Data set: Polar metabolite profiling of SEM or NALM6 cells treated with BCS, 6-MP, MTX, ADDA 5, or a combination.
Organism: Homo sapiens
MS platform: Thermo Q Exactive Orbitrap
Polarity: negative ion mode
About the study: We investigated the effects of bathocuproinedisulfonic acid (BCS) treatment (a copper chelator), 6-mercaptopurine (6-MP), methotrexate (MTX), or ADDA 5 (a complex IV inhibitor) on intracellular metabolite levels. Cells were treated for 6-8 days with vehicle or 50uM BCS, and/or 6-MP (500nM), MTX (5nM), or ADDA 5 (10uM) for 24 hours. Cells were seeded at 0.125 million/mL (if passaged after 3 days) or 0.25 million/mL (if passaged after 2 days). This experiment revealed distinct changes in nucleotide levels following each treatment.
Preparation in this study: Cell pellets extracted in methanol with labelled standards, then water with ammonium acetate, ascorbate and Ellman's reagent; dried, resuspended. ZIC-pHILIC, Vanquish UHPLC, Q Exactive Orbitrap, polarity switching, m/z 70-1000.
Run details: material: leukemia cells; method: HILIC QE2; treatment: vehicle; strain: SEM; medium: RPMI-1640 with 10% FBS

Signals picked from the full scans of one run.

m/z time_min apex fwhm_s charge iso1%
154.976 11.52 2.2e5 13 - -
351.057 11.52 1.9e5 30 - -
359.074 11.54 7.2e5 18 - -
285.073 11.54 6.3e5 12 - -
403.032 11.54 4.9e5 19 - -
206.031 11.54 1.0e6 16 - -
303.084 11.54 9.9e5 12 1 12
72.993 11.54 4.5e5 12 - -
237.026 11.54 4.2e5 24 - -
245.031 11.54 1.6e5 18 - -
96.960 11.57 7.8e5 12 - -
316.012 11.57 1.8e5 12 - -
262.025 11.57 1.5e5 12 - -
334.023 11.59 4.8e5 10 - -
402.012 11.59 2.5e5 15 - -
337.012 11.59 1.5e5 11 - -
404.028 11.59 1.9e6 20 1 16
188.021 11.59 7.7e5 36 - -
235.046 11.59 4.5e5 15 - -
488.051 11.59 4.1e5 18 - -
360.058 11.59 3.2e5 21 1 18
451.074 11.59 3.1e5 16 1 21
144.032 11.59 2.3e5 42 - -
334.011 11.62 1.4e6 11 - -
421.043 11.62 1.0e6 22 - -
149.010 11.62 9.3e5 12 - -
263.022 11.62 7.1e5 10 1 9
423.040 11.62 3.1e5 10 - -
246.991 11.62 2.9e5 7 - -
277.057 11.62 2.8e5 15 - -
146.019 11.62 2.7e5 40 - -
365.018 11.62 2.5e5 9 1 9
368.977 11.62 2.0e5 13 - -
350.054 11.62 1.8e5 19 - -
403.045 11.62 1.7e5 15 - -
421.055 11.62 1.4e5 17 - -
261.966 11.62 1.4e5 18 - -
135.026 11.64 5.1e5 9 - -
158.011 11.64 2.4e5 37 - -
135.039 11.64 2.3e5 12 - -
214.017 11.64 2.2e5 36 - -
263.052 11.64 2.1e5 12 - -
99.009 11.67 4.9e5 9 - -
293.050 11.67 2.3e5 22 - -
517.997 11.69 2.7e5 25 1 33
254.980 11.69 2.0e5 20 - -
450.089 11.69 1.9e5 17 - -
333.047 11.69 1.8e5 18 - -
383.017 11.69 1.7e5 27 - -
96.960 11.72 9.7e5 9 - -
337.022 11.72 5.7e5 8 1 12
179.021 11.72 2.3e5 12 - -
161.010 11.72 2.1e5 19 - -
265.056 11.72 1.9e5 10 - -
109.042 11.72 1.8e5 445 - -
130.016 11.72 1.4e5 56 - -
336.026 11.72 1.4e5 8 - -
405.048 11.73 2.1e5 12 - -
424.042 11.74 2.3e6 9 - -
578.961 11.74 1.0e6 21 - -
99.009 11.74 4.8e5 200 - -
440.998 11.74 4.4e5 10 1 21
439.035 11.74 3.6e5 9 - -
367.051 11.74 2.4e5 12 - -
353.054 11.74 2.0e5 11 - -
397.062 11.74 1.9e5 22 - -
343.031 11.74 1.8e5 15 - -
379.966 11.74 1.5e5 19 - -
417.053 11.76 2.1e5 9 - -
323.061 11.76 1.5e5 15 - -
313.004 11.76 7.1e5 33 1 8
165.033 11.76 3.6e5 9 - -
312.008 11.76 2.1e5 17 - -
134.049 11.76 1.8e5 25 - -
365.036 11.78 3.1e5 15 - -
87.009 11.79 2.0e6 18 - -
267.036 11.79 1.1e6 12 1 10
406.044 11.79 8.0e5 15 1 18
381.079 11.79 5.5e5 16 1 16
348.058 11.79 4.1e5 16 - -
290.100 11.79 2.7e5 13 1 20
285.025 11.79 2.6e5 16 - -
135.058 11.79 2.3e5 439 - -
266.088 11.79 1.8e5 11 - -
130.024 11.79 1.8e5 51 - -
570.108 11.79 1.6e5 10 1 12
354.068 11.79 1.4e5 13 - -
409.099 11.81 1.0e6 18 1 18
441.050 11.81 7.3e5 12 1 17
460.052 11.81 2.8e5 9 - -
381.049 11.81 1.9e5 17 - -
100.988 11.81 2.0e6 16 1 4
424.055 11.81 1.3e6 21 1 10
443.014 11.81 8.1e5 14 1 20
409.044 11.81 5.0e5 37 - -
572.123 11.81 3.4e5 12 1 18
579.964 11.81 2.8e5 21 - -
318.095 11.81 2.6e5 12 1 6
383.064 11.81 2.2e5 12 1 29
193.036 11.81 1.8e5 12 - -
284.990 11.81 1.5e5 28 - -
580.956 11.81 1.4e5 18 1 46
423.058 11.83 3.3e5 18 - -
96.960 11.84 1.4e6 7 - -
345.058 11.84 3.2e5 21 - -
88.985 11.84 2.6e5 4 - -
191.038 11.84 1.8e5 16 - -
611.148 11.84 1.8e5 12 1 14
155.036 11.84 1.7e5 21 - -
338.966 11.86 2.0e5 19 - -
263.022 11.86 1.3e6 12 - -
418.960 11.86 7.0e5 12 1 16
233.011 11.86 6.9e5 11 1 6
279.036 11.86 2.9e5 12 1 15
320.993 11.86 2.2e5 15 - -
439.022 11.86 2.1e5 7 1 21
232.015 11.86 1.8e5 12 - -
244.015 11.86 1.6e5 14 - -
151.053 11.86 1.5e5 45 - -
539.003 11.86 1.5e5 13 - -
245.011 11.88 6.6e5 13 1 11
340.982 11.88 4.6e5 16 - -
94.981 11.89 2.3e6 12 - -
201.053 11.89 1.1e6 19 - -
336.057 11.89 8.4e5 18 1 19
242.031 11.89 7.7e5 12 - -
304.000 11.89 6.9e5 9 - -
200.954 11.89 4.1e5 12 - -
235.027 11.89 3.7e5 18 - -
161.028 11.89 3.3e5 13 - -
164.986 11.89 2.3e5 13 - -
546.987 11.89 2.0e5 19 1 32
651.077 11.89 2.0e5 8 1 25
617.956 11.89 1.8e5 13 1 42
323.975 11.89 1.6e5 12 - -
410.991 11.89 1.5e5 12 1 33
132.000 11.89 1.5e5 15 - -
321.008 11.91 1.8e5 19 1 26
128.969 11.91 9.6e5 15 1 14
290.948 11.91 7.5e5 12 - -
262.025 11.91 2.9e5 13 - -
277.018 11.91 1.8e5 19 - -
155.019 11.91 1.7e5 18 - -
215.057 11.91 1.7e5 19 - -
319.984 11.91 1.4e5 16 - -
305.063 11.93 5.6e5 13 - -
89.991 11.94 1.7e6 13 - -
322.972 11.94 1.7e6 13 - -
90.992 11.94 6.6e5 16 - -
132.996 11.94 6.4e5 13 - -
299.917 11.94 5.7e5 12 1 23
296.026 11.94 4.5e5 18 - -
202.942 11.94 4.0e5 13 - -
300.914 11.94 3.9e5 10 - -
89.010 11.94 3.7e5 12 - -
149.956 11.94 3.6e5 13 - -
204.980 11.94 2.8e5 12 - -
588.077 11.94 2.1e5 12 1 20
328.980 11.94 1.9e5 22 - -
173.027 11.94 1.7e5 16 - -
114.986 11.94 1.6e5 12 - -
376.895 11.96 1.7e5 12 - -
226.933 11.96 5.2e5 12 - -
154.949 11.96 5.2e5 12 - -
617.155 11.96 2.9e5 12 1 27
144.947 11.96 1.7e5 15 - -
324.058 11.96 1.6e5 15 - -
416.944 11.96 1.5e5 15 - -
221.940 11.99 5.2e5 13 - -
222.937 11.99 5.2e5 12 - -
278.015 11.99 4.1e5 18 - -
88.966 11.99 3.7e5 15 - -
304.012 11.99 2.4e5 15 - -
270.992 11.99 1.9e5 20 - -
289.001 11.99 1.6e5 18 - -
263.052 12.01 2.9e5 12 - -
364.053 12.01 1.3e6 16 1 16
292.068 12.01 4.5e5 33 - -
110.971 12.01 3.8e5 19 - -
200.966 12.01 2.4e5 18 - -
273.006 12.01 2.3e5 14 - -
481.084 12.01 1.5e5 10 - -
203.021 12.01 1.5e5 16 - -
94.981 12.04 2.3e6 6 - -
219.063 12.04 4.1e5 15 - -
88.991 12.04 3.2e5 7 - -
210.973 12.04 2.4e5 16 - -
96.960 12.06 2.2e6 9 - -
309.047 12.06 2.1e5 19 - -
307.030 12.06 1.5e5 19 - -
261.073 12.11 1.4e5 12 - -
594.927 12.14 2.1e5 12 1 30
113.026 12.14 1.8e5 78 - -
288.950 12.14 1.6e5 15 - -
361.053 12.14 1.4e5 13 - -
235.010 12.16 8.8e5 12 1 7
231.015 12.16 2.8e5 17 - -
251.962 12.19 5.5e5 17 2 28
320.063 12.19 4.2e5 21 - -
505.933 12.19 2.7e5 15 - -
